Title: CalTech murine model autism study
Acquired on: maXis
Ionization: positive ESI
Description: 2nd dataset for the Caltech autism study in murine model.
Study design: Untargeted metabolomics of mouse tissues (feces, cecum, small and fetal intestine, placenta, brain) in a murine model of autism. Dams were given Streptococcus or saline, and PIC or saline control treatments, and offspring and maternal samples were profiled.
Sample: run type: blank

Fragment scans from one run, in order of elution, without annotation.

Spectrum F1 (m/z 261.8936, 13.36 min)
msms = [
    (116.9627,76),
    (176.1054,65),
    (202.8675,65),
    (210.8886,47),
    (212.9762,68),
    (219.1196,41),
    (221.8725,74),
    (228.8918,32),
    (233.8935,79),
    (234.9023,91),
    (251.9203,82),
    (256.8810,100),
    (260.1044,56),
    (260.1963,100)
]

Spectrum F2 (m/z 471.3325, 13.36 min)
msms = [
    (80.9487,5),
    (142.9727,4),
    (207.0965,5),
    (211.2024,5),
    (215.0343,4),
    (237.1208,4),
    (267.2739,5),
    (271.0728,4),
    (277.0906,5),
    (284.8148,4),
    (306.7998,5),
    (369.7906,4),
    (417.7121,4),
    (424.7872,6),
    (428.3517,4),
    (432.8047,5),
    (441.3145,6),
    (447.1479,4),
    (467.9722,5),
    (468.3893,4),
    (469.3691,9),
    (471.3271,100)
]

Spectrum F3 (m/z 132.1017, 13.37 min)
msms = [
    (86.0811,22),
    (86.0973,59),
    (90.0025,53),
    (92.9021,34),
    (97.0104,41),
    (98.0082,37),
    (111.0203,74),
    (115.0169,38),
    (118.0191,37),
    (121.9647,53),
    (132.0989,100)
]

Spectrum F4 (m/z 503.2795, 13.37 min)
msms = [
    (115.9616,5),
    (165.9730,7),
    (184.9632,4),
    (195.0445,6),
    (241.0981,9),
    (270.9503,5),
    (304.1544,4),
    (318.0099,4),
    (335.1565,4),
    (335.2222,5),
    (358.1969,4),
    (388.1689,5),
    (388.7493,5),
    (399.2279,8),
    (419.9510,4),
    (431.2771,5),
    (457.2909,6),
    (457.7661,4),
    (501.3058,11),
    (501.3486,16),
    (501.7061,4),
    (503.2849,100)
]

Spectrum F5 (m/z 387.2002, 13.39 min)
msms = [
    (80.9488,9),
    (123.1156,6),
    (164.1200,8),
    (165.7915,8),
    (175.0057,8),
    (194.9491,5),
    (276.0779,6),
    (287.1259,5),
    (302.9716,9),
    (307.2111,6),
    (311.0113,6),
    (311.1109,4),
    (326.9360,5),
    (339.3459,6),
    (341.1600,5),
    (352.7869,4),
    (362.1409,5),
    (384.3167,5),
    (385.2491,47),
    (385.2907,21),
    (385.3438,5),
    (387.1968,100)
]

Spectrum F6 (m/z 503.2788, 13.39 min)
msms = [
    (80.9490,5),
    (109.0655,5),
    (109.0952,6),
    (113.1389,5),
    (118.9342,5),
    (169.0476,6),
    (209.0061,4),
    (237.2246,6),
    (265.1031,5),
    (269.0505,5),
    (365.1095,4),
    (371.0927,4),
    (379.3516,6),
    (399.2328,11),
    (410.2573,5),
    (434.9419,4),
    (457.2643,13),
    (457.9917,5),
    (458.2919,5),
    (501.3181,21),
    (501.3634,11),
    (503.2802,100)
]

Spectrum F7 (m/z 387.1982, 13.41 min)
msms = [
    (80.9487,4),
    (117.9539,3),
    (153.0036,4),
    (205.9700,6),
    (218.8495,3),
    (218.9168,4),
    (297.0115,3),
    (304.9721,4),
    (312.9400,3),
    (329.1610,3),
    (329.8189,3),
    (339.7839,3),
    (341.1924,7),
    (344.1438,4),
    (351.2402,3),
    (363.8396,4),
    (375.2680,3),
    (385.1476,4),
    (385.1988,3),
    (385.2539,29),
    (385.2850,14),
    (387.1960,100)
]

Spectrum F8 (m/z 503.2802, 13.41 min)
msms = [
    (132.9842,7),
    (135.0068,6),
    (139.0054,5),
    (150.9778,5),
    (151.1036,7),
    (183.1158,9),
    (200.0277,6),
    (258.2523,6),
    (273.0582,6),
    (285.8082,7),
    (339.2784,6),
    (357.2344,7),
    (364.7697,6),
    (370.2061,9),
    (407.1724,6),
    (457.2806,8),
    (458.2883,6),
    (481.2664,6),
    (486.8503,7),
    (491.2928,8),
    (501.3475,8),
    (503.2811,100)
]

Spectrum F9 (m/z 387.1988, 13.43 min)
msms = [
    (80.9380,4),
    (122.0584,3),
    (123.0891,5),
    (161.9705,4),
    (170.9720,6),
    (208.9092,3),
    (220.8616,3),
    (226.0442,4),
    (250.9907,4),
    (268.1976,4),
    (283.0852,4),
    (310.8047,3),
    (341.1887,15),
    (342.1885,3),
    (346.9826,5),
    (352.1974,4),
    (362.8139,3),
    (362.8847,3),
    (367.0073,5),
    (385.2507,34),
    (385.2864,11),
    (387.1972,100)
]

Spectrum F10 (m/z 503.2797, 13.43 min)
msms = [
    (95.0870,6),
    (115.9701,9),
    (135.1153,7),
    (151.0056,5),
    (159.1315,6),
    (165.9057,5),
    (187.8986,6),
    (211.0766,6),
    (216.9257,6),
    (237.0970,6),
    (263.2334,5),
    (333.7009,7),
    (333.8316,5),
    (363.4063,9),
    (399.2245,9),
    (417.3060,8),
    (419.7391,6),
    (457.2805,17),
    (459.3012,6),
    (501.3369,17),
    (501.4602,7),
    (503.2871,100)
]

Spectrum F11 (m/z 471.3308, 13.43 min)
msms = [
    (91.0553,4),
    (117.9568,7),
    (155.9877,5),
    (163.1460,5),
    (175.9819,5),
    (176.9595,5),
    (190.9019,7),
    (199.0619,5),
    (230.0613,8),
    (241.0728,5),
    (248.1422,5),
    (266.2503,7),
    (303.0186,6),
    (309.9738,5),
    (342.7682,9),
    (344.7753,4),
    (397.2553,5),
    (400.6993,4),
    (437.3236,6),
    (469.1990,5),
    (469.3805,5),
    (471.3292,100)
]

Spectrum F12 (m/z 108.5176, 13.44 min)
msms = [
    (86.9993,41),
    (99.5135,100)
]

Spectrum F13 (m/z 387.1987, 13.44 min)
msms = [
    (80.9479,15),
    (82.9453,9),
    (124.0479,8),
    (151.0681,7),
    (184.8931,6),
    (201.0581,10),
    (216.9091,7),
    (221.0679,7),
    (269.0916,8),
    (284.1497,7),
    (324.3269,13),
    (341.1378,9),
    (341.1957,19),
    (342.1892,9),
    (344.2064,9),
    (363.8308,8),
    (366.9734,13),
    (371.2242,8),
    (384.3853,7),
    (385.1953,13),
    (385.2554,77),
    (387.2008,100)
]

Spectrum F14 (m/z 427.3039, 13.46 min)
msms = [
    (90.9793,4),
    (115.9646,4),
    (119.9515,4),
    (164.9627,4),
    (176.0121,6),
    (189.0182,3),
    (190.9062,4),
    (198.0978,3),
    (203.0241,4),
    (226.9505,3),
    (229.0770,5),
    (238.2271,4),
    (279.1553,5),
    (307.1980,7),
    (357.1224,4),
    (380.1375,5),
    (381.7782,3),
    (382.2747,4),
    (385.2319,7),
    (386.2374,3),
    (425.2317,5),
    (427.3039,100)
]

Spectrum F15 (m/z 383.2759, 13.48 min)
msms = [
    (89.0546,9),
    (125.1316,8),
    (145.0880,12),
    (147.1177,10),
    (153.1271,9),
    (163.1477,8),
    (177.0530,13),
    (191.1709,10),
    (219.0206,10),
    (270.7302,8),
    (293.1008,8),
    (317.8664,5),
    (319.9653,7),
    (324.1688,10),
    (336.7793,8),
    (338.3382,7),
    (361.8269,8),
    (363.8139,7),
    (381.2587,6),
    (383.2747,100)
]

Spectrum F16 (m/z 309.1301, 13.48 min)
msms = [
    (80.9478,17),
    (140.0677,10),
    (170.1532,9),
    (171.0089,8),
    (173.9816,8),
    (177.9952,10),
    (190.8987,8),
    (191.1519,7),
    (196.0943,11),
    (212.1922,9),
    (221.9361,10),
    (231.1731,12),
    (235.2508,11),
    (239.1795,14),
    (248.1422,8),
    (270.2560,12),
    (270.2822,16),
    (309.1281,100)
]

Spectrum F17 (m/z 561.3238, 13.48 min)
msms = [
    (90.9759,5),
    (218.8655,6),
    (281.3011,4),
    (282.2842,27),
    (291.1429,4),
    (298.3332,6),
    (299.3151,8),
    (310.3096,15),
    (327.3383,5),
    (387.2843,6),
    (411.8352,5),
    (506.3829,5),
    (518.8494,5),
    (533.3363,5),
    (537.0055,5),
    (558.4019,12),
    (558.4556,8),
    (559.2989,7),
    (559.3772,100),
    (559.4605,12),
    (559.5220,26),
    (561.3192,76)
]

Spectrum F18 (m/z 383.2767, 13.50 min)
msms = [
    (107.9667,7),
    (155.0152,7),
    (156.1362,5),
    (163.0407,8),
    (196.1227,12),
    (208.9128,6),
    (242.7478,7),
    (251.1425,7),
    (255.1199,8),
    (265.0150,8),
    (304.3069,11),
    (324.8311,7),
    (327.2202,14),
    (338.3300,8),
    (338.3509,11),
    (343.0785,8),
    (358.2162,9),
    (365.2379,6),
    (381.1319,8),
    (381.2952,6),
    (383.2748,100)
]

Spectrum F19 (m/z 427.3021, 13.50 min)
msms = [
    (90.9724,4),
    (95.0524,6),
    (115.9668,6),
    (190.9028,5),
    (193.0897,4),
    (220.8679,5),
    (233.0415,6),
    (259.1388,4),
    (334.1661,4),
    (343.2869,8),
    (350.7769,5),
    (357.1905,4),
    (370.9710,8),
    (379.1439,5),
    (381.1592,4),
    (388.0840,4),
    (404.7488,5),
    (425.2154,7),
    (425.2852,12),
    (425.3638,5),
    (425.4010,8),
    (427.3042,100)
]

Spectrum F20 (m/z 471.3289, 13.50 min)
msms = [
    (154.9964,6),
    (189.0024,5),
    (190.8981,8),
    (198.9951,5),
    (201.0152,4),
    (206.0426,5),
    (206.1063,5),
    (221.0840,4),
    (240.1529,6),
    (259.0808,5),
    (284.8064,5),
    (285.8138,5),
    (307.8206,4),
    (339.3068,7),
    (342.1788,5),
    (346.2357,5),
    (426.7937,5),
    (451.0223,9),
    (452.5080,6),
    (469.3141,10),
    (469.3519,5),
    (471.3287,100)
]

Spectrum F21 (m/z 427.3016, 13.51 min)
msms = [
    (90.9748,4),
    (106.0582,6),
    (110.1043,6),
    (265.2097,5),
    (266.0936,4),
    (269.0142,2),
    (271.0092,5),
    (279.1866,4),
    (318.6870,2),
    (344.9452,4),
    (364.9932,3),
    (367.3868,3),
    (373.8226,5),
    (382.3325,3),
    (402.9844,4),
    (423.9808,5),
    (425.1569,5),
    (425.2147,9),
    (425.2826,6),
    (425.3497,4),
    (427.3038,100)
]

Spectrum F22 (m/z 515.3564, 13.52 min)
msms = [
    (158.9947,3),
    (190.8682,3),
    (223.1047,6),
    (233.9962,4),
    (240.9787,4),
    (274.1561,4),
    (283.0297,6),
    (303.8025,6),
    (333.9749,4),
    (348.9578,5),
    (350.2096,6),
    (350.3082,3),
    (355.8957,3),
    (369.1570,4),
    (418.0087,6),
    (422.2167,4),
    (469.3107,4),
    (480.4944,4),
    (494.8656,3),
    (513.3560,7),
    (513.3973,4),
    (515.3535,100)
]

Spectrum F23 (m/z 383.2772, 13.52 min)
msms = [
    (82.9438,12),
    (87.0458,10),
    (89.0613,9),
    (95.0803,10),
    (107.9663,7),
    (133.0356,11),
    (156.1299,7),
    (163.1505,10),
    (173.1132,8),
    (195.0734,7),
    (203.1240,7),
    (221.1463,8),
    (233.1899,6),
    (266.3251,9),
    (283.1445,9),
    (301.0378,9),
    (321.0465,7),
    (340.3568,8),
    (341.1971,10),
    (381.1805,7),
    (381.2414,13),
    (383.2721,100)
]

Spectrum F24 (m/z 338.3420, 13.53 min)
msms = [
    (86.0632,7),
    (86.1074,5),
    (107.9635,8),
    (122.0629,10),
    (132.9870,5),
    (184.8947,5),
    (190.9050,5),
    (209.1178,5),
    (215.0211,4),
    (222.0050,12),
    (254.9814,6),
    (282.2741,6),
    (295.1837,5),
    (303.3171,9),
    (304.3017,5),
    (305.1878,7),
    (316.1372,8),
    (321.3109,6),
    (336.0860,6),
    (336.1193,7),
    (336.2179,5),
    (338.3451,100)
]

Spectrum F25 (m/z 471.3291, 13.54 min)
msms = [
    (80.9466,4),
    (153.0937,5),
    (181.0871,4),
    (189.0072,4),
    (190.8972,10),
    (193.0813,5),
    (199.1611,4),
    (259.8761,6),
    (260.8691,6),
    (268.0536,4),
    (306.8185,4),
    (313.8872,4),
    (330.9206,5),
    (359.2245,4),
    (369.0517,4),
    (402.7942,5),
    (427.2602,4),
    (457.1821,6),
    (462.2407,4),
    (468.3585,4),
    (469.3408,7),
    (471.3291,100)
]

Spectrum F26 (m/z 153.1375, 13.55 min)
msms = [
    (84.0441,9),
    (110.0680,8),
    (111.0624,11),
    (116.9721,10),
    (124.0869,9),
    (134.0716,6),
    (135.9317,11),
    (151.0130,8),
    (153.1359,100)
]

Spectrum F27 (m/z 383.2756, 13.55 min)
msms = [
    (85.1020,10),
    (109.0619,6),
    (114.0918,8),
    (142.1196,5),
    (143.0126,9),
    (159.9901,5),
    (162.9010,3),
    (184.9700,6),
    (203.1315,6),
    (213.2120,5),
    (221.0689,6),
    (336.2913,7),
    (338.3385,15),
    (338.9057,7),
    (340.3665,11),
    (345.1745,5),
    (360.1788,3),
    (361.9835,3),
    (377.9294,4),
    (379.9677,8),
    (381.2577,14),
    (383.2749,100)
]

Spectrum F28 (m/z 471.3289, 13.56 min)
msms = [
    (95.0860,8),
    (138.8844,4),
    (156.9906,7),
    (171.0123,7),
    (211.2007,6),
    (258.9777,6),
    (268.1128,6),
    (289.7850,6),
    (294.9377,4),
    (306.8089,4),
    (332.0952,6),
    (353.9344,9),
    (386.2201,7),
    (387.1354,5),
    (401.7860,6),
    (405.8979,6),
    (431.2884,5),
    (453.2742,6),
    (468.3669,14),
    (469.1701,5),
    (469.3000,14),
    (471.3254,100)
]

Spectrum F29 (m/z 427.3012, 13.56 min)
msms = [
    (117.9797,5),
    (141.9960,7),
    (149.0439,6),
    (167.0531,6),
    (191.9205,8),
    (211.8867,5),
    (220.1537,6),
    (224.1037,6),
    (260.9491,6),
    (299.8974,5),
    (318.7842,6),
    (320.3075,6),
    (337.2295,5),
    (338.3237,6),
    (378.8409,5),
    (383.2176,4),
    (385.2271,6),
    (408.3433,5),
    (424.8150,6),
    (425.2278,12),
    (425.2836,5),
    (427.3039,100)
]

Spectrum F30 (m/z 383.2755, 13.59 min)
msms = [
    (80.9467,11),
    (83.0825,7),
    (109.1013,9),
    (118.9598,8),
    (125.0213,10),
    (134.9756,6),
    (182.0433,7),
    (190.8991,6),
    (287.9631,7),
    (307.0745,4),
    (321.0367,11),
    (337.8520,8),
    (338.3458,21),
    (339.3452,5),
    (343.2020,6),
    (359.2760,9),
    (363.3542,6),
    (367.4224,9),
    (381.1049,16),
    (381.1891,7),
    (381.2503,5),
    (383.2753,100)
]
